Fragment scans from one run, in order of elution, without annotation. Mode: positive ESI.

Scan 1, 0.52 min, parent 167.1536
84.9594, 100 | 102.9698, 26
120.9803, 16 | 125.9858, 3
143.9962, 7 | 167.1536, 36

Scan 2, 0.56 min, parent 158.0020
75.9353, 7 | 78.9968, 11
93.9456, 3 | 97.0072, 45
106.9915, 55 | 116.9613, 12
125.0020, 100 | 134.9718, 13

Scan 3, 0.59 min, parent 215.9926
132.9023, 5 | 157.0255, 19
192.9765, 100 | 210.9868, 15

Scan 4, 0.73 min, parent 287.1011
107.0725, 22 | 240.9074, 1
287.1012, 100

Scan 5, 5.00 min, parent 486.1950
109.0643, 40 | 135.0798, 42
139.0751, 36 | 163.0744, 43
177.0903, 41 | 227.1053, 36
229.0847, 37 | 259.0952, 38
273.1106, 37 | 285.1095, 44
287.0893, 39 | 299.1259, 47
327.1206, 54 | 331.1161, 40
345.1314, 55 | 359.1476, 37
373.0901, 37 | 373.1278, 43
387.1405, 44 | 391.1359, 51
405.1539, 49 | 415.1334, 39
419.1315, 44 | 433.1464, 56
433.1891, 36 | 447.3448, 38
451.1564, 100 | 468.1890, 40

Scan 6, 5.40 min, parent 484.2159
107.0850, 42 | 135.0798, 44
167.0691, 40 | 173.0952, 48
189.0902, 47 | 191.1061, 43
205.0855, 44 | 227.1059, 47
297.1100, 42 | 311.1245, 41
315.1201, 47 | 329.1368, 47
343.1151, 44 | 343.1520, 50
353.1358, 43 | 371.1471, 68
375.1435, 64 | 385.1655, 62
389.1203, 53 | 389.1599, 56
403.1341, 50 | 403.1800, 78
421.1462, 55 | 431.1714, 96
435.1244, 40 | 449.1371, 98
449.1901, 100 | 467.1460, 48

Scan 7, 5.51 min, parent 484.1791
109.0647, 33 | 123.0801, 32
167.0699, 37 | 189.0905, 33
227.1064, 43 | 257.1158, 37
269.1161, 33 | 283.1321, 34
315.1214, 33 | 325.1421, 33
329.1371, 46 | 343.1529, 40
357.1312, 50 | 361.1267, 35
371.1463, 48 | 375.1426, 33
385.1626, 41 | 389.1201, 35
389.1626, 48 | 403.1357, 39
403.1806, 60 | 417.1589, 47
431.1703, 100 | 447.3458, 35
449.1385, 86 | 449.1918, 75
467.1487, 40 | 467.1950, 36

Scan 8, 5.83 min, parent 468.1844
109.0645, 18 | 271.1326, 20
283.1308, 19 | 285.1471, 18
297.1472, 18 | 309.1472, 20
327.1577, 23 | 341.1369, 23
355.1528, 28 | 359.1478, 28
369.1689, 25 | 373.1253, 25
373.1663, 29 | 387.1365, 35
387.1863, 33 | 391.1359, 18
401.1604, 19 | 405.1480, 30
415.1761, 39 | 419.1284, 17
419.1716, 19 | 421.2474, 46
433.1435, 37 | 433.1932, 47
450.1801, 24 | 451.1461, 41
451.2026, 20 | 468.1905, 100

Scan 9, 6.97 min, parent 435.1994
107.0851, 32 | 109.0642, 16
119.0849, 20 | 135.0795, 41
137.0590, 17 | 149.0592, 17
151.0749, 29 | 159.0796, 34
159.1163, 30 | 171.1160, 18
173.0951, 17 | 175.1106, 19
199.1121, 16 | 217.0843, 17
231.1003, 18 | 255.1006, 18
283.1318, 16 | 287.1259, 17
297.1454, 17 | 343.1516, 17
357.1673, 42 | 371.1840, 18
375.1810, 18 | 399.1798, 38
400.1813, 18 | 403.1349, 17
417.2263, 40 | 435.2041, 100

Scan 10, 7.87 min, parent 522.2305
83.0491, 42 | 93.0696, 37
95.0850, 37 | 97.0642, 35
107.0850, 44 | 113.0591, 37
119.0852, 44 | 121.0642, 41
121.1006, 45 | 123.0799, 48
149.0952, 37 | 163.0751, 33
167.0693, 38 | 175.1111, 33
177.1264, 34 | 179.1061, 40
183.1158, 39 | 191.1056, 38
203.1055, 36 | 215.1055, 37
227.1049, 39 | 285.1486, 37
339.1578, 36 | 409.2030, 40
423.1755, 34 | 469.2213, 48
487.2458, 40 | 505.2370, 100

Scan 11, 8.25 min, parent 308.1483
116.0524, 40 | 137.0415, 1
172.1147, 31 | 204.0867, 2
308.1484, 100

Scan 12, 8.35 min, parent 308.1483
116.0524, 40 | 172.1146, 29
204.0871, 1 | 308.1484, 100

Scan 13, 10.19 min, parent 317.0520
81.0699, 3 | 88.0754, 6
106.0856, 6 | 119.0854, 3
175.0766, 3 | 205.1001, 3
285.1462, 4 | 299.1985, 5
317.0521, 100

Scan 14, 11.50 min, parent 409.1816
116.0526, 68 | 172.1147, 100
204.0862, 15 | 280.0298, 5

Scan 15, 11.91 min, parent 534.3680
265.0610, 27 | 321.1235, 48
377.1861, 100 | 433.2484, 52
489.3107, 39

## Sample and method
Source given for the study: environmental samples
Mass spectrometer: Q Exactive
Material: soil dissolved organic matter
Setting: Amazon rain-forest soil
Method: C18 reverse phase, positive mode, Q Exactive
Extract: solid phase extraction (PPL), methanol
Data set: Soil DOM
Repository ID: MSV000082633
